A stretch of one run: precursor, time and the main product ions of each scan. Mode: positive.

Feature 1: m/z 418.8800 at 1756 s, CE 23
74.991 [88%] / 239.946 [94%] / 291.304 [100%] / 355.191 [85%]

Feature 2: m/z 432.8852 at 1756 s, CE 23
78.938 [90%] / 191.091 [100%] / 322.168 [96%] / 330.178 [85%] / 376.358 [91%]

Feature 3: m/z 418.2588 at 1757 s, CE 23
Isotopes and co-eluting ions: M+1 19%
53.789 [100%] / 58.683 [79%] / 61.543 [88%] / 70.694 [83%] / 91.270 [88%] / 98.082 [87%] / 118.405 [82%] / 136.539 [81%] /
145.403 [80%]

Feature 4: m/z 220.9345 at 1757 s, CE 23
88.978 [27%] / 90.977 [100%] / 148.895 [23%] / 175.835 [25%] / 193.122 [30%] / 202.090 [47%] / 203.071 [29%]

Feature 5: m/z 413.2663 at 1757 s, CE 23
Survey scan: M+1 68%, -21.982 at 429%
64.933 [11%] / 106.865 [12%] / 213.169 [13%] / 228.968 [14%] / 355.431 [11%] / 386.468 [12%] / 413.267 [100%]

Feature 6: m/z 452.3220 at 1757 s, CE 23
50.202 [77%] / 52.411 [99%] / 71.703 [84%] / 141.982 [98%] / 154.771 [75%] / 161.692 [100%] / 220.452 [95%] / 242.038 [90%] /
266.211 [82%] / 314.410 [85%] / 437.627 [95%]

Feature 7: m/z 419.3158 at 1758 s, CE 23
63.087 [50%] / 81.892 [48%] / 82.935 [60%] / 88.978 [62%] / 114.039 [48%] / 132.167 [42%] / 154.983 [51%] / 159.095 [48%] /
202.089 [100%] / 251.057 [52%] / 306.193 [45%] / 380.030 [51%]

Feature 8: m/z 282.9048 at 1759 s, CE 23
55.084 [41%] / 76.068 [40%] / 171.846 [42%] / 216.263 [38%] / 228.967 [100%] / 231.272 [43%]

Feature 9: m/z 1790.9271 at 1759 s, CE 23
261.633 [68%] / 265.347 [66%] / 334.904 [76%] / 434.231 [86%] / 772.551 [64%] / 866.301 [68%] / 1060.357 [79%] / 1477.645 [71%] /
1524.609 [100%]

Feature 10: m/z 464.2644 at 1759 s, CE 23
65.917 [72%] / 82.893 [84%] / 83.097 [76%] / 88.978 [72%] / 223.200 [74%] / 445.239 [83%] / 447.477 [100%]

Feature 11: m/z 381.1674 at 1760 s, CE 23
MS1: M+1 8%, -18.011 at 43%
59.070 [7%] / 202.089 [10%] / 228.967 [7%] / 241.738 [6%] / 371.059 [7%] / 381.167 [100%]

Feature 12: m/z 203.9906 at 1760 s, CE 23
62.935 [12%] / 203.991 [100%]

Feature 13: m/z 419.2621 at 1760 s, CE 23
59.842 [100%] / 70.744 [70%] / 73.790 [79%] / 78.837 [100%] / 85.357 [77%] / 86.614 [87%] / 95.373 [74%] / 115.743 [76%] /
130.471 [80%] / 221.112 [83%] / 291.785 [84%] / 305.565 [91%] / 347.217 [80%]

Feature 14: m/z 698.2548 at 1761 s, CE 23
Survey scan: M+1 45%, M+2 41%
74.000 [21%] / 203.085 [100%] / 295.103 [24%] / 305.699 [18%] / 308.926 [19%] / 363.816 [20%] / 369.121 [28%] / 371.776 [22%] /
458.311 [20%] / 462.286 [21%] / 545.068 [23%]

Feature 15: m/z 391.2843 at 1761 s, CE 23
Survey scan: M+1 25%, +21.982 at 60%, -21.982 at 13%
53.294 [86%] / 53.866 [89%] / 65.152 [80%] / 72.186 [83%] / 80.187 [82%] / 92.704 [81%] / 144.210 [100%] / 195.577 [92%] /
196.194 [79%] / 200.267 [86%] / 265.938 [93%] / 333.247 [88%]

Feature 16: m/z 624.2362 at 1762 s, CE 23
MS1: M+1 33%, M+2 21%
299.213 [78%] / 324.717 [80%] / 328.020 [71%] / 336.365 [72%] / 362.036 [100%] / 375.889 [72%] / 459.723 [84%] / 473.395 [84%] /
525.593 [86%]

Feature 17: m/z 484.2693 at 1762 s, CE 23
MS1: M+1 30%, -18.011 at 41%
80.115 [44%] / 118.922 [47%] / 202.807 [57%] / 373.388 [46%] / 484.275 [100%]

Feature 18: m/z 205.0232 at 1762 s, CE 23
56.985 [7%] / 88.978 [14%] / 205.023 [100%]

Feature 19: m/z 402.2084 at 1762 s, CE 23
61.093 [86%] / 76.038 [84%] / 82.038 [83%] / 136.876 [100%] / 204.242 [85%] / 297.724 [80%]

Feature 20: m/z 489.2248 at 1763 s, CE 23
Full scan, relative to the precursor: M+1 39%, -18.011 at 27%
55.032 [5%] / 58.919 [6%] / 153.086 [6%] / 202.938 [6%] / 228.962 [8%] / 248.302 [5%] / 328.280 [6%] / 418.996 [9%] /
440.774 [6%] / 469.002 [7%] / 489.225 [100%]

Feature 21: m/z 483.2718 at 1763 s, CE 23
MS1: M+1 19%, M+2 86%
208.091 [14%] / 297.940 [14%] / 324.921 [13%] / 483.272 [100%]

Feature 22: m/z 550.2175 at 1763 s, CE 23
209.265 [95%] / 247.256 [94%] / 298.041 [100%] / 345.680 [100%] / 359.422 [99%] / 439.679 [86%]

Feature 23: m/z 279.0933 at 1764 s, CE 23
64.032 [7%] / 84.913 [7%] / 144.015 [7%] / 215.184 [7%] / 228.962 [25%] / 228.976 [12%] / 279.094 [100%]

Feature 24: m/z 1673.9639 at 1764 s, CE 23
155.475 [60%] / 159.554 [67%] / 162.046 [54%] / 163.970 [60%] / 176.323 [54%] / 202.089 [100%] / 205.803 [56%] / 278.989 [56%] /
653.669 [73%]

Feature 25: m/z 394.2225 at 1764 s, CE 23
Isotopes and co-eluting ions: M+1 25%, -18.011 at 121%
50.826 [98%] / 99.783 [97%] / 100.256 [93%] / 147.307 [92%] / 240.345 [88%] / 294.030 [100%] / 334.856 [95%] / 387.459 [80%]

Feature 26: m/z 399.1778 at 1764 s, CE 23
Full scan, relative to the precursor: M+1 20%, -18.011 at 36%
54.939 [2%] / 70.010 [2%] / 70.064 [2%] / 87.028 [2%] / 89.882 [2%] / 113.151 [3%] / 198.127 [2%] / 224.754 [2%] /
373.273 [2%] / 399.177 [100%]

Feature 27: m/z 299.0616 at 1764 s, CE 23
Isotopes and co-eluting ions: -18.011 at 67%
60.961 [32%] / 86.011 [39%] / 225.128 [56%] / 227.049 [42%] / 228.961 [100%] / 228.975 [84%] / 270.245 [41%] / 289.880 [39%] /
299.063 [70%]

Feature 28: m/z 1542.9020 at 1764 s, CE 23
233.595 [99%] / 443.269 [97%] / 1054.934 [97%] / 1384.203 [100%]

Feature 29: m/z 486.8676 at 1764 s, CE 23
60.907 [92%] / 81.042 [93%] / 81.905 [84%] / 116.148 [91%] / 128.164 [87%] / 176.197 [79%] / 191.084 [100%]

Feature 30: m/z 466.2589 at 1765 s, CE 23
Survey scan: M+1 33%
88.978 [98%] / 182.922 [78%] / 183.910 [85%] / 187.190 [88%] / 228.782 [92%] / 312.079 [93%] / 376.009 [97%] / 388.767 [100%] /
456.668 [98%]

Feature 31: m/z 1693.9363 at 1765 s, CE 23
154.121 [79%] / 170.639 [87%] / 173.673 [100%] / 212.560 [98%] / 255.608 [80%] / 455.737 [86%] / 580.924 [95%]

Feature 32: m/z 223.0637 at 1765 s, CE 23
51.207 [15%] / 70.448 [14%] / 141.685 [14%] / 186.760 [14%] / 223.063 [100%]

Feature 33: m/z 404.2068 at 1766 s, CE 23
58.005 [95%] / 76.943 [92%] / 109.145 [85%] / 198.251 [100%]

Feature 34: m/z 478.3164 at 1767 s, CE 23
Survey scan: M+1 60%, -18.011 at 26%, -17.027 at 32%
54.099 [62%] / 55.249 [61%] / 74.906 [65%] / 88.747 [69%] / 88.978 [100%] / 89.563 [62%] / 164.813 [74%]

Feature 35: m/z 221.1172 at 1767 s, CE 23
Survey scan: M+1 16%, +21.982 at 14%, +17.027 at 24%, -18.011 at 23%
90.977 [17%] / 101.065 [4%] / 172.208 [4%] / 199.196 [4%] / 221.117 [100%]

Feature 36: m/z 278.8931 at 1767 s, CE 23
52.014 [100%] / 52.998 [94%] / 59.944 [91%] / 61.983 [88%] / 70.098 [93%] / 178.960 [91%] / 221.989 [96%]

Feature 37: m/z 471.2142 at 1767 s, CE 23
65.958 [16%] / 78.914 [13%] / 84.068 [15%] / 87.979 [16%] / 89.950 [17%] / 202.078 [94%] / 203.082 [16%] / 211.778 [15%] /
249.052 [16%] / 292.962 [16%] / 342.751 [17%] / 471.215 [100%]

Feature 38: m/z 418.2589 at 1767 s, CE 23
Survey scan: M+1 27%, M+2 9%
55.517 [15%] / 56.947 [16%] / 63.584 [15%] / 96.837 [15%] / 96.852 [15%] / 108.329 [17%] / 174.705 [16%] / 187.580 [15%] /
202.078 [100%]

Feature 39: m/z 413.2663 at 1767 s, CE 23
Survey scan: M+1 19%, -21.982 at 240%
124.999 [14%] / 128.067 [16%] / 170.047 [15%] / 170.209 [14%] / 290.960 [16%] / 413.266 [100%]

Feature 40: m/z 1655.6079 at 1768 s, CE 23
179.402 [17%] / 194.739 [15%] / 198.370 [17%] / 202.078 [100%] / 228.965 [23%] / 322.971 [17%] / 373.724 [17%] / 585.087 [19%] /
1380.514 [18%]

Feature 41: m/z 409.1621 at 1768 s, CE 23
133.151 [16%] / 169.989 [18%] / 202.077 [100%] / 295.152 [17%] / 331.254 [17%] / 409.161 [73%]

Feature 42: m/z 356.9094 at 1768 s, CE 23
76.942 [17%] / 202.078 [100%] / 203.082 [15%] / 309.952 [17%] / 324.106 [17%]

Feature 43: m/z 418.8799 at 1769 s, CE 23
202.078 [100%] / 203.084 [27%] / 218.974 [18%] / 261.907 [19%] / 364.096 [20%]

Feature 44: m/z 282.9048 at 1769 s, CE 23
56.974 [12%] / 64.080 [14%] / 102.001 [13%] / 107.148 [13%] / 202.078 [100%] / 228.969 [19%] / 235.165 [13%]

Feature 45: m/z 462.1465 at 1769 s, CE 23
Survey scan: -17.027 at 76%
59.085 [16%] / 109.146 [16%] / 128.163 [18%] / 202.078 [100%] / 290.884 [15%] / 335.246 [18%] / 423.909 [18%]

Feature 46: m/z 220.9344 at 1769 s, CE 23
59.049 [20%] / 90.977 [94%] / 137.124 [19%] / 144.183 [18%] / 202.078 [100%] / 203.083 [21%]

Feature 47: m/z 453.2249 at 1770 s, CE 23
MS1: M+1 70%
88.978 [21%] / 141.858 [16%] / 228.968 [33%] / 234.054 [20%] / 302.307 [16%] / 443.458 [16%] / 453.225 [100%]

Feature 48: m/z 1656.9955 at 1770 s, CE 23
324.905 [96%] / 566.592 [98%] / 620.084 [100%] / 1233.230 [97%] / 1574.394 [96%]

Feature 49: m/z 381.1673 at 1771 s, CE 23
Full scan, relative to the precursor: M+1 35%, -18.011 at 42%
62.095 [6%] / 70.020 [6%] / 202.089 [13%] / 212.868 [5%] / 267.325 [7%] / 306.767 [6%] / 349.786 [7%] / 381.167 [100%]

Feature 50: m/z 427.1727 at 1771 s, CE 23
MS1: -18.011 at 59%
64.064 [19%] / 72.969 [16%] / 84.951 [16%] / 142.827 [20%] / 241.269 [20%] / 319.784 [19%] / 351.171 [20%] / 360.238 [20%] /
427.173 [100%]

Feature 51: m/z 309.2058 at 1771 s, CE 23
55.343 [90%] / 61.613 [86%] / 68.179 [82%] / 82.309 [100%] / 85.353 [85%] / 99.806 [84%] / 107.394 [88%] / 107.398 [86%] /
121.044 [96%]

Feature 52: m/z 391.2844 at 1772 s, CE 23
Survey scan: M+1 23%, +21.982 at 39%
54.068 [66%] / 228.961 [100%] / 236.742 [75%] / 387.794 [65%]

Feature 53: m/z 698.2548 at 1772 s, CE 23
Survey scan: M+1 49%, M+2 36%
88.978 [62%] / 140.922 [45%] / 187.772 [49%] / 221.085 [59%] / 228.966 [100%] / 295.104 [57%] / 416.349 [57%] / 419.336 [48%]

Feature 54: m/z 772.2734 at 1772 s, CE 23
158.997 [74%] / 210.856 [76%] / 230.249 [76%] / 295.104 [100%] / 598.888 [78%] / 714.140 [85%]

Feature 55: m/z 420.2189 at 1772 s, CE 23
51.963 [91%] / 264.120 [100%] / 339.400 [86%] / 404.459 [95%]

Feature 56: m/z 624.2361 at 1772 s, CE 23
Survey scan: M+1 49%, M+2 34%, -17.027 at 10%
88.978 [63%] / 202.090 [100%] / 224.793 [52%] / 228.968 [91%] / 240.296 [53%] / 248.115 [62%] / 250.964 [50%] / 542.964 [56%] /
549.897 [55%] / 592.871 [56%]

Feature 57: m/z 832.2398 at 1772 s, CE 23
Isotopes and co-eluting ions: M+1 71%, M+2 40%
149.045 [13%] / 221.084 [11%] / 239.095 [17%] / 281.051 [20%] / 299.062 [30%] / 310.164 [10%] / 355.069 [100%] / 359.029 [10%] /
415.037 [14%] / 429.090 [21%] / 503.106 [12%] / 576.819 [9%] / 642.912 [11%] / 770.261 [10%]

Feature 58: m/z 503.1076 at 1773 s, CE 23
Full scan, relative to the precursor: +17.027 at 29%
69.981 [31%] / 149.045 [57%] / 167.056 [37%] / 228.961 [100%] / 228.976 [49%] / 281.050 [39%] / 299.062 [62%] / 349.391 [28%] /
415.036 [75%] / 428.395 [25%] / 460.142 [27%]

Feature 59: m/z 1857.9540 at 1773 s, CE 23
150.814 [76%] / 164.068 [73%] / 225.101 [97%] / 280.714 [84%] / 320.077 [83%] / 330.185 [70%] / 343.323 [75%] / 392.322 [100%] /
679.944 [87%] / 757.405 [93%] / 1669.316 [82%]

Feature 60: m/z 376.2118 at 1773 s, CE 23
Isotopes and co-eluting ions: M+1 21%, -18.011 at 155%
87.982 [60%] / 155.946 [43%] / 202.090 [100%] / 246.291 [49%] / 348.037 [46%]

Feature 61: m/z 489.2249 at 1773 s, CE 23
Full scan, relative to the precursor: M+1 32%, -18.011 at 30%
77.901 [4%] / 81.969 [4%] / 126.928 [5%] / 202.090 [10%] / 228.962 [15%] / 228.975 [5%] / 374.240 [5%] / 489.225 [100%]

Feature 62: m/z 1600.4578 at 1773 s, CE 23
197.975 [49%] / 202.090 [100%] / 324.422 [52%] / 413.989 [60%] / 471.479 [55%] / 723.186 [59%] / 1361.458 [66%]

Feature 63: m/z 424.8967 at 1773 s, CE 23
123.084 [50%] / 174.873 [47%] / 202.090 [100%]

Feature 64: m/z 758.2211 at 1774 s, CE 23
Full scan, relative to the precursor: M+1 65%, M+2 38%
221.085 [21%] / 225.043 [12%] / 228.970 [8%] / 239.095 [25%] / 281.050 [46%] / 295.103 [9%] / 299.061 [100%] / 341.019 [13%] /
343.951 [8%] / 355.070 [36%] / 359.028 [45%] / 415.037 [49%] / 429.088 [65%] / 503.107 [60%]

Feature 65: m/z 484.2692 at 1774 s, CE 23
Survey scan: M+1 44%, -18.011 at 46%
75.873 [42%] / 228.964 [47%] / 270.315 [44%] / 311.829 [51%] / 347.388 [39%] / 484.274 [100%]

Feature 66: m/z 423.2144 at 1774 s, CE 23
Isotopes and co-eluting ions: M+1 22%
50.005 [5%] / 80.075 [6%] / 88.978 [7%] / 148.131 [6%] / 163.074 [6%] / 423.214 [100%]

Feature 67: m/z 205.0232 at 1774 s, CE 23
60.091 [8%] / 88.978 [16%] / 205.023 [100%]

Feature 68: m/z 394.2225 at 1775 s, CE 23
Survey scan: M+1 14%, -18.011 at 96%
55.771 [85%] / 59.267 [85%] / 62.046 [83%] / 74.049 [88%] / 94.460 [92%] / 96.210 [100%] / 97.342 [83%] / 98.363 [85%] /
126.245 [93%] / 143.066 [83%] / 170.627 [93%] / 281.410 [91%]

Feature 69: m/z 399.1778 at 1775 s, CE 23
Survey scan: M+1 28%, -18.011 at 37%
52.988 [2%] / 56.013 [2%] / 56.965 [2%] / 74.990 [2%] / 168.854 [2%] / 200.112 [2%] / 225.164 [2%] / 399.178 [100%]

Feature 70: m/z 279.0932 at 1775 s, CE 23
92.067 [9%] / 129.831 [6%] / 228.969 [7%] / 279.094 [100%]

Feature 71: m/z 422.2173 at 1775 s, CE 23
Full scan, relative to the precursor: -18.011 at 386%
160.185 [48%] / 160.841 [49%] / 202.090 [100%] / 265.098 [46%] / 373.933 [47%]

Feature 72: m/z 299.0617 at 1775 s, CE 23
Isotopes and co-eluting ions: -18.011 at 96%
52.933 [46%] / 56.004 [46%] / 93.882 [43%] / 212.059 [43%] / 225.128 [100%] / 248.227 [47%] / 299.062 [54%]

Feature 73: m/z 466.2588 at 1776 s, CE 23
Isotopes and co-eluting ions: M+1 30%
70.096 [21%] / 93.082 [21%] / 95.095 [20%] / 184.785 [24%] / 228.967 [100%] / 263.831 [19%]

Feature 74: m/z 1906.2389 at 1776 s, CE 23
327.554 [86%] / 340.437 [99%] / 348.889 [96%] / 354.833 [91%] / 477.459 [97%] / 605.499 [100%]

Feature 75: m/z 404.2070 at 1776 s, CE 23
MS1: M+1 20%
58.663 [74%] / 90.648 [77%] / 120.645 [71%] / 125.492 [68%] / 133.417 [82%] / 162.907 [72%] / 228.962 [81%] / 230.436 [71%] /
259.366 [100%] / 295.080 [65%]

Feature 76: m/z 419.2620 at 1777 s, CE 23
57.009 [100%] / 81.902 [72%] / 90.976 [83%] / 95.115 [76%] / 228.966 [75%] / 274.698 [71%] / 393.695 [83%]

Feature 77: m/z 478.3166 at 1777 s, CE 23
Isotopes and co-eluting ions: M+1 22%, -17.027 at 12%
68.039 [96%] / 110.141 [77%] / 157.052 [80%] / 272.778 [87%] / 339.111 [77%] / 421.922 [79%] / 429.296 [100%]

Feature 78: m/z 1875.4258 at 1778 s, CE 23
172.764 [76%] / 187.683 [74%] / 232.364 [78%] / 276.738 [76%] / 967.274 [100%] / 1132.606 [86%] / 1506.872 [88%] / 1593.604 [90%]

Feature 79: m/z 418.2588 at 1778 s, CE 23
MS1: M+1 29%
88.978 [100%] / 298.995 [73%] / 315.874 [69%] / 393.888 [78%]

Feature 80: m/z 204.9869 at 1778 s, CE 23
49.974 [9%] / 88.978 [27%] / 187.927 [8%] / 204.987 [100%]

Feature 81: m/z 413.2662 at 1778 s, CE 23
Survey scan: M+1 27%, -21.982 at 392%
102.000 [15%] / 162.126 [14%] / 177.888 [14%] / 203.085 [67%] / 333.282 [14%] / 398.281 [14%] / 413.266 [100%]

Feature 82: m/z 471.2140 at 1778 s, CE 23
60.765 [15%] / 74.133 [17%] / 83.414 [17%] / 168.785 [17%] / 222.247 [20%] / 458.111 [17%] / 471.216 [100%]

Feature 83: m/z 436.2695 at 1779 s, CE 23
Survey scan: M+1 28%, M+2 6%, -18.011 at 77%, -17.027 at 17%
50.675 [52%] / 57.519 [45%] / 59.472 [64%] / 78.632 [54%] / 96.295 [50%] / 110.163 [52%] / 202.090 [100%] / 211.715 [54%] /
347.929 [56%]

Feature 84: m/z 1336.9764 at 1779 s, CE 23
443.043 [75%] / 735.583 [79%] / 743.088 [85%] / 1170.496 [100%] / 1178.106 [82%]

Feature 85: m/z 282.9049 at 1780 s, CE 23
72.022 [21%] / 76.007 [18%] / 89.070 [18%] / 123.830 [20%] / 178.125 [19%] / 190.218 [21%] / 203.085 [100%] / 216.102 [18%]

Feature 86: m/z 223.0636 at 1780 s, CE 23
55.085 [18%] / 140.958 [17%] / 150.957 [18%] / 211.270 [20%] / 223.064 [100%]

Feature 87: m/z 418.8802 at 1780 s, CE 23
88.978 [100%] / 216.264 [76%] / 303.259 [72%] / 376.665 [72%]

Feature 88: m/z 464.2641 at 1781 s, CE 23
75.055 [85%] / 145.174 [89%] / 223.061 [95%] / 233.929 [75%] / 243.914 [81%] / 246.829 [82%] / 282.218 [100%] / 305.279 [82%]

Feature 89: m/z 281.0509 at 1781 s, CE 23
88.978 [74%] / 147.033 [60%] / 281.052 [100%]

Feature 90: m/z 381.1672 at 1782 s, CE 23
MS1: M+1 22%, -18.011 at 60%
88.978 [10%] / 187.090 [5%] / 228.963 [20%] / 244.176 [5%] / 273.978 [6%] / 381.167 [100%]

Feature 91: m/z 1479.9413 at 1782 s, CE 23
191.944 [85%] / 192.058 [87%] / 228.966 [97%] / 295.062 [92%] / 454.944 [92%] / 479.217 [83%] / 590.830 [94%] / 869.244 [94%] /
1380.090 [100%]

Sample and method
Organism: Homo sapiens
Mass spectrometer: Thermo Orbitrap Exploris 240
Preparation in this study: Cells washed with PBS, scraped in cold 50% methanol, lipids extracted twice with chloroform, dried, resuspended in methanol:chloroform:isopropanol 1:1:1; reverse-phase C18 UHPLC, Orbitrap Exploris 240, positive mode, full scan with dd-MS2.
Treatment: HCMV infection (TB40/E-GFP)
Material: cultured fibroblast cells
Time: 72 hours post infection
Strain: HFF-hTERT fibroblasts
Run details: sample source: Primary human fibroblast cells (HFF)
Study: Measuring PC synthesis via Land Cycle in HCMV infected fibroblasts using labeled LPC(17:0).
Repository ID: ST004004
